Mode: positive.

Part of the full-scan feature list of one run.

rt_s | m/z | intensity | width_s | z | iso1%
532 | 419.314 | 5.0e3 | 8 | - | -
532 | 442.299 | 3.8e3 | 8 | - | -
532 | 247.167 | 3.6e3 | 6 | - | -
533 | 220.026 | 6.1e3 | 5 | - | -
533 | 236.073 | 3.6e3 | 4 | - | -
534 | 429.370 | 9.4e3 | 4 | 1 | 31
535 | 229.139 | 8.1e3 | 3 | - | -
535 | 245.099 | 3.6e3 | 4 | - | -
540 | 209.199 | 1.7e4 | 2 | - | -
540 | 310.310 | 8.5e3 | 2 | - | -
540 | 280.099 | 7.6e3 | 2 | - | -
540 | 140.999 | 5.4e3 | 2 | - | -
540 | 318.926 | 3.8e3 | 2 | - | -
541 | 220.023 | 6.9e3 | 12 | - | -
541 | 190.957 | 4.0e3 | 21 | - | -
541 | 414.266 | 3.3e3 | 14 | - | -
541 | 217.104 | 1.6e4 | 7 | - | -
541 | 146.980 | 1.4e4 | 128 | - | -
541 | 229.142 | 7.8e3 | 10 | - | -
542 | 245.099 | 3.6e3 | 5 | - | -
543 | 455.314 | 6.7e3 | 6 | 1 | 27
547 | 245.099 | 4.1e3 | 3 | - | -
548 | 188.958 | 4.7e3 | 64 | - | -
548 | 229.139 | 7.5e3 | 4 | - | -
548 | 248.055 | 3.6e3 | 2 | - | -
549 | 220.026 | 5.3e3 | 3 | - | -
551 | 349.183 | 3.4e3 | 16 | - | -
551 | 245.096 | 3.8e3 | 2 | - | -
552 | 270.279 | 3.6e3 | 19 | - | -
554 | 248.055 | 3.4e3 | 4 | - | -
555 | 245.099 | 3.9e3 | 3 | - | -
555 | 220.023 | 5.5e3 | 3 | - | -
557 | 406.261 | 3.6e3 | 9 | 1 | 22
558 | 190.957 | 4.5e3 | 41 | - | -
558 | 217.107 | 1.7e4 | 3 | - | -
559 | 220.026 | 5.0e3 | 2 | - | -
560 | 362.903 | 3.4e3 | 43 | - | -
561 | 248.059 | 3.3e3 | 4 | - | -
562 | 229.142 | 7.9e3 | 12 | - | -
564 | 220.026 | 5.4e3 | 4 | - | -
